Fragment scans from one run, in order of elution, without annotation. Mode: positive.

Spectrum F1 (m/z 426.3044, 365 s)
peakList = [(84.0482, 1032), (109.0728, 491), (129.0761, 759), (146.0941, 496), (186.0946, 491), (283.0924, 491), (299.2441, 2407), (300.2487, 642), (301.1053, 2357), (302.1071, 425), (311.2837, 9999), (315.1101, 1178), (327.2797, 1092), (357.1359, 526)]

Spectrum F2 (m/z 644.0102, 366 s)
peakList = [(255.2181, 3410), (256.2237, 531), (283.2495, 9999), (284.2560, 2871), (285.2547, 583), (286.2578, 598), (311.2846, 2820), (312.2933, 628), (640.3947, 935), (640.5814, 1564), (641.4076, 2632), (641.5845, 1548), (642.4138, 1571)]

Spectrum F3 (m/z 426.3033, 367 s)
peakList = [(95.0555, 1052), (96.0571, 502), (109.0698, 436), (129.0779, 638), (266.0609, 458), (284.0779, 905), (299.2481, 2126), (300.2465, 774), (301.1044, 2219), (309.2695, 464), (311.2839, 9999), (315.1108, 1014), (327.2832, 1286), (328.2827, 698)]

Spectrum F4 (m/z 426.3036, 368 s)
peakList = [(81.0362, 947), (84.0483, 1781), (85.0680, 474), (95.0535, 643), (129.0755, 902), (137.1063, 637), (266.0620, 513), (284.0747, 592), (299.2463, 4126), (301.1047, 2671), (311.2838, 9999), (315.1046, 1155), (327.2780, 1944), (328.2848, 721)]

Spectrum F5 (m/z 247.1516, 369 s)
peakList = [(70.0318, 493), (98.0277, 632), (107.0318, 784), (120.0544, 2245), (124.0591, 9999), (125.0619, 582), (148.0632, 2990), (154.0518, 1872), (165.0895, 487), (172.0905, 474)]

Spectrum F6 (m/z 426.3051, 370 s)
peakList = [(84.0475, 547), (95.0548, 887), (123.0894, 732), (129.0764, 710), (186.0895, 547), (283.0940, 1079), (284.0752, 931), (299.2442, 3095), (300.2554, 1249), (301.1030, 4943), (311.2842, 9999), (327.2754, 1958), (328.2845, 865), (357.1278, 599)]

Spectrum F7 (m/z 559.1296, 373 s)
peakList = [(223.0458, 1439), (224.0470, 602), (225.0251, 1412), (225.0472, 1285), (227.0213, 749), (263.1254, 1178), (284.9929, 870), (299.0523, 1144), (300.0468, 823), (301.0478, 2027), (311.2838, 616), (357.0590, 2912), (556.3084, 596), (559.1332, 9999)]

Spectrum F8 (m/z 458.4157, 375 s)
peakList = [(339.3161, 9999), (340.3185, 3454), (458.4153, 1210)]

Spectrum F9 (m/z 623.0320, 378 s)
peakList = [(289.9302, 678), (331.9436, 1224), (351.9513, 963), (393.9638, 2389), (413.9708, 1392), (415.9667, 1517), (455.9825, 2046), (457.9783, 623), (475.9896, 2250), (477.9853, 4014), (540.0037, 9999), (541.0048, 878), (558.0143, 3551), (623.0315, 8956)]

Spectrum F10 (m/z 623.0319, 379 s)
peakList = [(289.9306, 791), (331.9433, 1274), (351.9508, 898), (393.9629, 2668), (413.9705, 1327), (415.9658, 1434), (455.9835, 2026), (457.9786, 697), (475.9887, 2418), (477.9849, 3944), (540.0036, 9999), (541.0053, 924), (558.0153, 3172), (623.0316, 8137)]

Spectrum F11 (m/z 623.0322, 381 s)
peakList = [(289.9309, 789), (331.9439, 1345), (351.9522, 853), (393.9636, 2378), (413.9698, 1391), (415.9662, 1294), (455.9819, 2255), (457.9796, 628), (475.9893, 2322), (477.9851, 3803), (540.0042, 9999), (541.0074, 881), (558.0150, 3299), (623.0312, 8211)]

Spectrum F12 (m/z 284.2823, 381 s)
peakList = [(88.0445, 1222), (97.0665, 396), (102.0611, 975), (282.1188, 443), (282.2082, 532), (284.2817, 9999)]

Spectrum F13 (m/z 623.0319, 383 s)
peakList = [(289.9308, 587), (331.9435, 1307), (351.9514, 881), (393.9643, 2333), (413.9695, 1528), (415.9661, 1309), (455.9831, 1960), (457.9792, 713), (475.9892, 2343), (477.9855, 3725), (540.0039, 9999), (541.0067, 966), (558.0153, 2960), (623.0317, 8431)]

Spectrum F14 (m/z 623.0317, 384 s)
peakList = [(289.9308, 829), (331.9439, 1178), (351.9526, 855), (393.9638, 2249), (413.9698, 1274), (415.9676, 1332), (455.9831, 1912), (457.9786, 606), (475.9900, 2266), (477.9854, 3767), (540.0043, 9999), (541.0068, 967), (558.0153, 3262), (623.0314, 8220)]

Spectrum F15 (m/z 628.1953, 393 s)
peakList = [(223.0463, 5532), (225.0263, 3676), (266.9855, 1376), (281.0353, 1417), (284.9973, 4834), (285.9981, 1473), (299.0501, 5624), (300.0516, 1617), (355.0617, 9999), (356.0622, 4277), (357.0573, 2079), (359.0205, 2710), (360.0197, 1307), (371.0934, 1417)]

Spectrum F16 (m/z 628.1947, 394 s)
peakList = [(223.0463, 5869), (224.0470, 1675), (225.0264, 3889), (281.0393, 1468), (284.9965, 5034), (285.9958, 1407), (299.0502, 6147), (300.0514, 1564), (301.0484, 1247), (355.0610, 9999), (356.0605, 4379), (357.0596, 2751), (359.0189, 3191), (371.0940, 1278)]

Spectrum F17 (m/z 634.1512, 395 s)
peakList = [(223.0482, 851), (224.0494, 1020), (225.0259, 1396), (227.0227, 769), (286.9957, 1833), (300.0513, 1420), (301.0468, 970), (355.0575, 976), (356.0601, 1264), (357.0595, 1614), (358.0580, 1396), (359.0552, 932), (361.0179, 719), (634.1508, 9999)]

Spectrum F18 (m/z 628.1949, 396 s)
peakList = [(223.0459, 5537), (225.0265, 3144), (266.9851, 1776), (281.0400, 1369), (284.9969, 4458), (299.0491, 6113), (300.0498, 1699), (341.0093, 1200), (355.0600, 9999), (356.0620, 3918), (357.0582, 2273), (359.0197, 2411), (360.0240, 1086), (371.0926, 1535)]

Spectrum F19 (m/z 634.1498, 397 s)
peakList = [(149.0238, 801), (225.0278, 1125), (285.9936, 1197), (286.9980, 1512), (299.0500, 846), (301.0437, 2358), (355.0596, 1224), (356.0646, 1449), (357.0599, 4660), (358.0639, 2394), (359.0578, 999), (361.0195, 918), (362.0186, 1116), (634.1487, 9999)]

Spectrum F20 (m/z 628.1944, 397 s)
peakList = [(223.0457, 5844), (224.0465, 1952), (225.0274, 4912), (281.0374, 2202), (283.2496, 2976), (284.9967, 5727), (299.0518, 5927), (300.0536, 2080), (301.0486, 1670), (355.0602, 9999), (356.0612, 5034), (357.0591, 2654), (359.0191, 3259), (625.0355, 4152)]

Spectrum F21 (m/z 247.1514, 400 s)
peakList = [(70.0313, 453), (98.0293, 413), (107.0307, 871), (120.0541, 2568), (124.0598, 9999), (125.0623, 997), (148.0625, 3332), (154.0508, 1225), (155.0546, 346), (165.0900, 979)]

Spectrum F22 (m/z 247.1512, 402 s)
peakList = [(83.0269, 638), (107.0327, 359), (120.0538, 1213), (124.0598, 9999), (125.0620, 719), (148.0631, 2524), (153.0391, 441), (154.0500, 835), (165.0904, 888)]

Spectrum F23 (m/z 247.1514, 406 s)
peakList = [(83.0284, 342), (107.0306, 1337), (120.0526, 1207), (124.0598, 9999), (125.0616, 719), (148.0628, 3750), (154.0496, 663), (165.0917, 782), (189.0920, 551)]

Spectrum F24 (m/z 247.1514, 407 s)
peakList = [(98.0292, 427), (103.0224, 319), (107.0298, 568), (120.0529, 1639), (124.0595, 9999), (125.0629, 518), (148.0631, 2820), (154.0489, 1093), (165.0928, 890)]

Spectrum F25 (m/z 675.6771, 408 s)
peakList = [(69.0346, 796), (95.0537, 1103), (97.0708, 2123), (111.0878, 1466), (114.0624, 1208), (135.0915, 1327), (156.1146, 705), (244.1154, 1041), (282.2704, 691), (303.2935, 1717), (321.3024, 3618), (322.3051, 782), (338.3322, 9999), (339.3353, 2654)]

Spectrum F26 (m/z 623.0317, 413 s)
peakList = [(289.9301, 858), (331.9429, 1185), (351.9512, 1006), (393.9633, 2333), (413.9710, 1485), (415.9663, 1288), (455.9822, 2166), (457.9782, 634), (475.9892, 2162), (477.9853, 4044), (540.0040, 9999), (541.0048, 817), (558.0152, 3186), (623.0317, 8550)]

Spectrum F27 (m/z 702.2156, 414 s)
peakList = [(223.0460, 4755), (225.0264, 2077), (281.0392, 1449), (284.9963, 3354), (299.0500, 5746), (300.0503, 1360), (341.0075, 1045), (355.0605, 9999), (356.0606, 3554), (357.0592, 2158), (359.0192, 4638), (360.0192, 1846), (371.0920, 2680), (429.0834, 2578)]

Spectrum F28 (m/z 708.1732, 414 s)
peakList = [(223.0464, 1623), (286.9959, 870), (299.0522, 1069), (300.0488, 1089), (301.0494, 1182), (355.0628, 850), (356.0621, 1712), (357.0573, 1978), (358.0608, 1701), (360.0193, 838), (361.0190, 1205), (362.0199, 1076), (537.4860, 722), (708.1698, 9999)]

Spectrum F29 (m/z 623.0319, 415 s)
peakList = [(289.9307, 859), (331.9432, 1361), (351.9499, 988), (393.9631, 2349), (413.9698, 1628), (415.9656, 1353), (455.9821, 2171), (457.9786, 590), (475.9890, 2411), (477.9847, 3907), (540.0040, 9999), (541.0074, 870), (558.0150, 3442), (623.0311, 8186)]

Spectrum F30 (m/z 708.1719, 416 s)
peakList = [(223.0466, 1013), (284.9975, 725), (286.9954, 776), (299.0513, 728), (300.0507, 619), (355.0605, 885), (356.0612, 1175), (357.0581, 1712), (358.0622, 1236), (360.0234, 747), (361.0163, 913), (362.0148, 591), (432.0815, 626), (708.1717, 9999)]

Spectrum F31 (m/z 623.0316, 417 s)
peakList = [(289.9311, 745), (331.9438, 1390), (351.9508, 975), (393.9627, 2686), (413.9701, 1465), (415.9662, 1510), (455.9821, 2045), (457.9772, 646), (475.9894, 2560), (477.9849, 3977), (540.0038, 9999), (541.0066, 828), (558.0149, 3332), (623.0314, 8605)]

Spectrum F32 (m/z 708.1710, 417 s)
peakList = [(223.0483, 1117), (225.0403, 611), (284.9948, 916), (285.9972, 858), (299.0509, 1217), (301.0451, 1025), (355.0585, 1050), (356.0599, 1519), (357.0565, 1828), (358.0599, 1482), (359.0349, 623), (360.0164, 812), (361.0219, 787), (708.1713, 9999)]

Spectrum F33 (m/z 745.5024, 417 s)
peakList = [(194.9838, 9999), (551.5021, 1448), (552.5084, 1181), (553.5164, 324), (573.4847, 371), (745.4982, 1261)]

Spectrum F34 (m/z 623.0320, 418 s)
peakList = [(289.9303, 748), (331.9440, 1376), (351.9505, 1023), (393.9635, 2631), (413.9702, 1496), (415.9663, 1458), (455.9825, 2226), (457.9797, 644), (475.9892, 2334), (477.9852, 3899), (540.0038, 9999), (541.0073, 806), (558.0151, 3482), (623.0319, 8596)]

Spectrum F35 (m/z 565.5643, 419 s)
peakList = [(281.2820, 2015), (282.2665, 9877), (283.2687, 3723), (284.2801, 327), (299.2974, 1629), (300.2928, 437), (309.2650, 308), (309.3151, 2485), (310.2995, 9999), (311.3031, 2632), (312.3144, 861), (327.3239, 2291), (565.5641, 497)]

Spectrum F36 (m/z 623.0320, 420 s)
peakList = [(289.9314, 749), (331.9440, 1363), (351.9510, 987), (393.9634, 2457), (413.9707, 1449), (415.9666, 1418), (455.9834, 2032), (457.9782, 703), (475.9897, 2498), (477.9852, 3918), (540.0041, 9999), (541.0053, 1006), (558.0153, 3368), (623.0321, 7890)]

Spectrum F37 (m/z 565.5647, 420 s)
peakList = [(281.2828, 1280), (282.2664, 9999), (283.2683, 2915), (284.2797, 438), (299.2935, 1681), (309.3134, 1937), (310.2992, 9989), (311.3025, 1953), (312.3130, 512), (327.3260, 1814), (328.3298, 643)]

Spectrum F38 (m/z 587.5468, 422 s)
peakList = [(263.1185, 278), (309.3144, 474), (455.9808, 781), (494.0104, 411), (558.0142, 3154), (559.0186, 345), (585.3737, 387), (585.4313, 445), (587.5477, 9999)]

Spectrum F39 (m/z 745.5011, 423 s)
peakList = [(109.0726, 341), (123.0880, 310), (176.9705, 364), (194.9832, 9999), (195.9888, 300), (551.5008, 2186), (552.5087, 1161), (573.4789, 509), (745.5084, 1245)]

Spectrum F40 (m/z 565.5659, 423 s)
peakList = [(133.0384, 1012), (203.1234, 401), (281.2825, 1599), (282.2661, 9999), (283.2687, 2546), (299.2940, 1826), (309.3149, 1660), (310.2992, 9335), (311.3010, 2131), (312.3109, 394), (327.3269, 1539), (328.3306, 751), (565.5653, 456)]

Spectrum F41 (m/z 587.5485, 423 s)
peakList = [(184.8674, 280), (308.2790, 273), (310.3052, 600), (393.9674, 465), (475.9918, 366), (493.9995, 277), (558.0123, 3003), (559.0048, 273), (560.0226, 277), (585.3358, 249), (585.4356, 909), (585.4860, 234), (586.0419, 415), (587.5466, 9999)]

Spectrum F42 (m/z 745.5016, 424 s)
peakList = [(176.9700, 346), (194.9828, 9999), (195.9869, 476), (551.5001, 1472), (552.5007, 760), (573.4847, 609), (745.5017, 1496)]

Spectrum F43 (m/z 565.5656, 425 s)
peakList = [(133.0380, 649), (281.2821, 1938), (282.2663, 8988), (283.2710, 2112), (299.2927, 1753), (309.3171, 1142), (310.2996, 9999), (311.3031, 2429), (327.3278, 1605), (328.3307, 432), (565.5646, 326)]

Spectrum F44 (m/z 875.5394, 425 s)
peakList = [(789.4604, 268), (803.4791, 292), (873.5660, 1108), (875.5385, 9999)]

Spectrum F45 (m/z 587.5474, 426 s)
peakList = [(331.9417, 179), (393.9626, 262), (437.1862, 277), (455.9852, 255), (475.9834, 363), (558.0159, 2463), (559.0124, 419), (585.4338, 328), (585.5279, 169), (586.0469, 902), (587.5477, 9999)]

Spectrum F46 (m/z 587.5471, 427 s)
peakList = [(263.1282, 208), (310.2990, 273), (475.9855, 355), (558.0114, 2385), (585.0618, 202), (585.2843, 167), (585.4312, 263), (586.0461, 493), (587.5493, 9999)]

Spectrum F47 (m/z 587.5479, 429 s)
peakList = [(211.1287, 151), (310.3045, 149), (413.9692, 127), (455.9792, 114), (475.9858, 198), (558.0159, 2069), (559.0115, 289), (585.4420, 316), (586.0401, 603), (587.5485, 9999)]

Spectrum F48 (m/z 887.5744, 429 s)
peakList = [(645.3404, 781), (887.5748, 9999)]

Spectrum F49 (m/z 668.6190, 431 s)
peakList = [(109.0736, 399), (283.2498, 8603), (284.2534, 1937), (284.7995, 321), (285.2564, 408), (309.2684, 340), (311.2834, 9999), (312.2881, 2217), (313.2860, 597), (359.0204, 353), (551.5018, 422), (666.3618, 340), (668.6217, 2654)]

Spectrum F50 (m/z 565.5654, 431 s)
peakList = [(281.2819, 1625), (282.2666, 9511), (283.2698, 2097), (284.2750, 307), (299.2928, 1555), (300.2951, 594), (309.3158, 1575), (310.2999, 9999), (311.3033, 2267), (327.3254, 1517), (328.3302, 340), (565.5637, 389)]

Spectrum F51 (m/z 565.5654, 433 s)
peakList = [(281.2819, 1428), (282.2662, 9999), (283.2693, 2358), (299.2934, 1538), (300.2976, 494), (309.3145, 1592), (310.2993, 9745), (311.3033, 2428), (327.3268, 1556), (328.3297, 455), (565.5630, 326)]

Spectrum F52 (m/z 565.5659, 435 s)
peakList = [(281.2825, 1623), (282.2664, 9999), (283.2687, 2095), (299.2937, 1615), (300.2957, 420), (309.3149, 1799), (310.3000, 9408), (311.3033, 2171), (312.3044, 391), (327.3257, 1727), (328.3295, 391)]

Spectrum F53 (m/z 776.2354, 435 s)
peakList = [(223.0462, 2832), (225.0267, 1455), (284.9960, 2098), (299.0505, 4419), (300.0499, 1291), (341.0080, 1156), (355.0606, 9999), (356.0620, 3413), (357.0593, 2334), (359.0202, 4331), (360.0200, 1348), (371.0919, 2473), (372.0940, 1146), (429.0823, 1833)]

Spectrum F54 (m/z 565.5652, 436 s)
peakList = [(281.2823, 1609), (282.2665, 9999), (283.2696, 2380), (299.2936, 1786), (300.2967, 406), (309.3160, 1501), (310.2995, 9628), (311.3025, 2258), (312.3053, 327), (327.3249, 1427), (328.3309, 416), (565.5616, 357)]

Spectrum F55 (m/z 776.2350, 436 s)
peakList = [(223.0463, 2842), (225.0260, 1085), (281.0377, 1077), (284.9965, 2922), (299.0490, 4895), (300.0507, 1069), (341.0076, 1154), (355.0601, 9999), (356.0617, 3130), (357.0588, 1894), (359.0194, 3469), (360.0206, 1555), (371.0911, 2289), (429.0842, 1795)]

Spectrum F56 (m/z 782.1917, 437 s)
peakList = [(223.0464, 1942), (225.0294, 1413), (299.0495, 2648), (300.0523, 2002), (301.0488, 3010), (355.0615, 3533), (356.0627, 3561), (357.0591, 6051), (358.0585, 2247), (359.0211, 2037), (359.0575, 1910), (360.0215, 1413), (361.0183, 2571), (782.1887, 9999)]

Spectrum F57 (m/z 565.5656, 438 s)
peakList = [(281.2825, 1507), (282.2664, 9999), (283.2693, 2182), (299.2933, 1512), (300.2944, 438), (309.3149, 1592), (310.2996, 8813), (311.3022, 2391), (327.3254, 1440), (328.3315, 439), (565.5668, 356)]

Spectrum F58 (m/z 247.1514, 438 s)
peakList = [(83.0255, 330), (107.0312, 1090), (120.0526, 1155), (124.0600, 9999), (125.0620, 834), (148.0621, 2292), (149.0683, 443), (154.0507, 540), (165.0930, 902)]

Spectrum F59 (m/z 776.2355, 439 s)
peakList = [(223.0471, 2531), (225.0252, 1409), (281.0370, 1117), (284.9986, 2293), (299.0486, 4589), (300.0481, 1416), (355.0598, 9999), (356.0618, 2851), (357.0585, 1266), (359.0191, 4340), (360.0186, 1152), (371.0911, 2329), (372.0948, 959), (429.0809, 1878)]

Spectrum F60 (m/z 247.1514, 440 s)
peakList = [(83.0280, 424), (98.0289, 311), (107.0319, 882), (120.0522, 1066), (124.0598, 9999), (125.0623, 693), (148.0634, 2286), (149.0645, 361), (153.0404, 320), (154.0511, 711), (165.0907, 714), (189.0921, 403)]

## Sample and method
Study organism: Skin microbe isolates
Acquired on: impact HD
Setting: human skin isolate
Material: culture extract of skin isolate
Extract: SPE HLB, 100% MeOH elution
Medium: TSB
Dataset: Human Skin Microbiome Isolates
Tags: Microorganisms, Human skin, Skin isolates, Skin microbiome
